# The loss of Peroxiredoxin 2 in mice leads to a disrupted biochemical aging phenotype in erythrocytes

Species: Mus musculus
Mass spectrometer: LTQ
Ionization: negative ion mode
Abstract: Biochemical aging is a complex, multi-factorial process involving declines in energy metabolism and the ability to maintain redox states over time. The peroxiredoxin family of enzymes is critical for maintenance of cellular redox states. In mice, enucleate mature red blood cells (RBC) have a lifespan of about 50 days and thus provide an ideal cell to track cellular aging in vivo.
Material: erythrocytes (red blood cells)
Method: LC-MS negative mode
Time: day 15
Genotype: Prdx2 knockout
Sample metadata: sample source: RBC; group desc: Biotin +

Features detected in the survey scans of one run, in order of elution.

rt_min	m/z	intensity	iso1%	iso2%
4.07	217.4	2.3e3	-	-
4.07	380.1	2.1e3	35	-
4.07	191.1	1.9e3	-	-
4.07	274.9	1.8e3	-	-
4.07	326.9	1.7e3	-	-
4.07	662.4	1.6e3	-	-
4.07	509.5	1.4e3	-	-
4.07	420.7	1.4e3	-	-
4.07	513.1	1.4e3	-	-
4.07	438.8	1.4e3	-	-
4.07	611.7	1.4e3	-	-
4.07	586.1	1.3e3	-	-
4.07	376.9	1.3e3	-	-
4.07	568.1	1.2e3	-	-
4.07	552.8	1.1e3	-	-
4.07	452.6	1.1e3	-	-
4.07	645.6	1.0e3	57	-
4.07	413.1	9.8e2	-	-
4.07	448.6	9.3e2	-	-
4.08	261.2	2.8e3	-	-
4.08	239.1	2.2e3	-	-
4.08	427.1	1.8e3	-	-
4.08	523.9	1.5e3	-	-
4.08	362.2	1.4e3	-	-
4.08	493.6	1.3e3	-	-
4.08	424.7	1.0e3	-	-
4.08	410.6	9.1e2	-	-
4.09	314.1	2.0e3	-	-
4.09	221.1	1.9e3	-	-
4.09	476.2	1.4e3	-	-
4.09	406.8	1.0e3	-	-
4.09	546.3	1.0e3	31	-
4.09	238.0	9.5e2	-	-
4.09	301.7	6.9e3	-	-
4.09	606.1	2.6e3	-	-
4.09	232.1	1.7e3	-	-
4.09	439.5	1.6e3	-	-
4.09	324.8	1.5e3	-	-
4.09	627.3	1.1e3	-	-
4.09	338.9	1.0e3	-	-
4.10	313.2	4.6e3	-	-
4.10	492.9	1.0e3	-	-
4.10	666.3	1.0e3	-	-
4.10	505.2	1.0e3	-	-
4.11	328.9	1.8e3	-	-
4.11	370.6	1.4e3	-	-
4.11	532.5	1.3e3	-	-
4.11	348.0	1.1e3	-	-
4.11	342.6	1.0e3	-	-
4.11	348.9	9.8e2	-	-
4.11	815.1	9.5e2	-	-
4.12	587.8	9.5e3	34	19
4.12	664.3	1.9e3	39	-
4.12	384.8	1.1e3	-	-
4.12	731.7	1.0e3	-	-
4.12	302.5	3.1e3	-	-
4.12	626.2	2.1e3	-	-
4.12	608.0	1.3e3	42	-
4.12	325.9	1.2e3	-	-
4.12	444.8	1.1e3	-	-
4.13	343.0	2.4e3	-	-
4.13	648.2	1.2e3	-	-
4.13	246.9	1.1e3	-	-
4.13	541.9	9.6e2	-	-
4.13	494.5	9.1e2	-	-
4.13	332.4	9.0e2	-	-
4.14	281.1	9.4e3	-	-
4.14	476.0	1.2e3	-	-
4.14	478.6	1.2e3	42	-
4.15	343.8	1.5e3	-	-
4.15	308.6	1.2e3	-	-
4.15	369.3	9.7e2	-	-
4.15	268.3	1.9e3	-	-
4.15	355.7	1.6e3	-	-
4.15	460.6	1.2e3	-	-
4.15	315.6	1.2e3	-	-
4.15	507.7	1.2e3	51	-
4.15	346.9	9.8e2	-	-
4.16	314.6	2.7e3	-	-
4.16	294.2	2.0e3	-	-
4.16	395.7	1.2e3	-	-
4.16	443.0	1.0e3	-	-
4.16	378.1	1.0e3	-	-
4.16	488.4	9.9e2	-	-
4.16	336.7	9.8e2	-	-
4.16	435.5	9.3e2	-	-
4.17	417.8	2.5e3	-	-
4.17	272.5	2.5e3	-	-
4.17	345.5	1.6e3	-	-
4.17	266.3	1.4e3	-	-
4.17	427.6	1.1e3	-	-
4.17	455.3	1.1e3	-	-
4.17	512.8	9.6e2	-	-
4.17	495.3	9.4e2	-	-
4.18	120.2	2.0e3	-	-
4.18	484.1	1.4e3	-	-
4.18	326.5	1.4e3	-	-
4.18	476.2	2.0e3	-	-
4.18	367.6	1.7e3	33	-
4.18	371.7	1.1e3	-	-
4.18	381.4	1.0e3	-	-
4.18	550.3	9.2e2	-	-
4.19	327.3	1.5e3	-	-
4.19	459.6	1.3e3	-	-
4.19	424.4	1.0e3	-	-
4.19	441.6	1.0e3	-	-
4.19	411.2	9.6e2	-	-
4.20	327.8	1.6e3	-	-
4.20	432.9	1.4e3	-	-
4.20	479.0	1.2e3	-	-
4.20	501.3	1.2e3	-	-
4.20	387.4	1.1e3	-	-
4.20	296.5	1.0e3	-	-
4.21	308.9	1.7e3	-	-
4.21	363.4	1.4e3	-	-
4.21	523.3	1.1e3	-	-
4.21	521.5	9.1e2	-	-
4.21	511.6	8.9e2	-	-
4.21	392.6	1.6e3	-	-
4.21	265.1	1.3e3	-	-
4.21	374.9	1.2e3	-	-
4.21	431.8	1.2e3	-	-
4.21	408.6	1.1e3	-	-
4.21	490.5	1.1e3	-	-
4.22	266.5	1.7e3	-	-
4.22	384.5	1.2e3	-	-
4.22	247.1	1.2e3	-	-
4.22	504.3	1.0e3	-	-
4.22	485.2	9.4e2	-	-
4.22	262.3	9.4e2	-	-
4.22	302.1	8.9e2	-	-
4.23	202.4	2.7e3	-	-
4.23	325.4	1.6e3	-	-
4.23	332.5	1.2e3	-	-
4.23	472.6	1.1e3	-	-
4.23	343.4	1.1e3	-	-
4.23	397.9	1.0e3	-	-
4.23	402.7	9.7e2	-	-
4.23	508.6	8.9e2	-	-
4.24	387.7	1.4e3	-	-
4.24	534.6	1.1e3	-	-
4.24	324.4	1.1e3	-	-
4.24	434.2	9.4e2	-	-
4.24	478.4	9.1e2	-	-
4.24	431.0	9.0e2	-	-
4.24	358.6	8.9e2	-	-
4.25	502.2	6.5e3	19	-
4.25	246.2	1.6e3	-	-
4.25	439.7	1.3e3	-	-
4.25	396.7	2.0e3	-	-
4.25	245.1	1.8e3	-	-
4.25	524.4	1.7e3	-	-
4.25	327.0	1.6e3	-	-
4.25	224.2	1.2e3	-	-
4.25	655.1	1.1e3	-	-
4.25	480.7	1.0e3	-	-
4.26	489.2	1.0e3	-	-
4.26	540.3	9.3e2	-	-
4.26	321.8	9.2e2	-	-
4.27	389.6	1.1e3	-	-
4.28	253.1	1.0e4	-	-
4.28	348.5	1.9e3	-	-
4.28	286.3	1.4e3	-	-
4.28	434.4	1.3e3	-	-
4.28	491.3	1.0e3	-	-
4.28	337.0	9.8e2	-	-
4.28	197.1	3.7e3	-	-
4.28	273.0	2.3e3	-	-
4.28	240.2	1.0e3	-	-
4.28	406.6	1.0e3	-	-
4.28	448.8	9.9e2	-	-
4.28	538.2	9.9e2	-	-
4.28	432.6	9.6e2	-	-
4.29	429.4	1.2e3	-	-
4.29	586.2	1.1e3	-	-
4.29	420.4	1.0e3	-	-
4.29	500.3	1.0e3	-	-
4.29	460.5	9.3e2	-	-
4.29	371.7	9.1e2	-	-
4.30	370.7	2.1e3	-	-
4.30	493.4	1.2e3	-	-
4.30	294.2	1.1e3	-	-
4.30	431.4	1.1e3	-	-
4.30	348.1	1.1e3	-	-
4.30	428.9	1.0e3	-	-
4.30	410.7	9.8e2	-	-
4.31	243.0	4.5e3	-	-
4.31	417.3	1.8e3	-	-
4.31	395.9	1.6e3	-	-
4.31	523.6	1.4e3	-	-
4.31	462.1	1.4e3	-	-
4.31	436.4	1.3e3	-	-
4.31	222.2	1.2e3	-	-
4.31	454.7	1.1e3	-	-
4.31	310.5	1.0e3	-	-
4.31	237.1	3.8e3	-	-
4.31	282.4	2.3e3	-	-
4.31	298.4	1.9e3	-	-
4.31	309.2	1.3e3	-	-
4.31	546.5	1.1e3	-	-
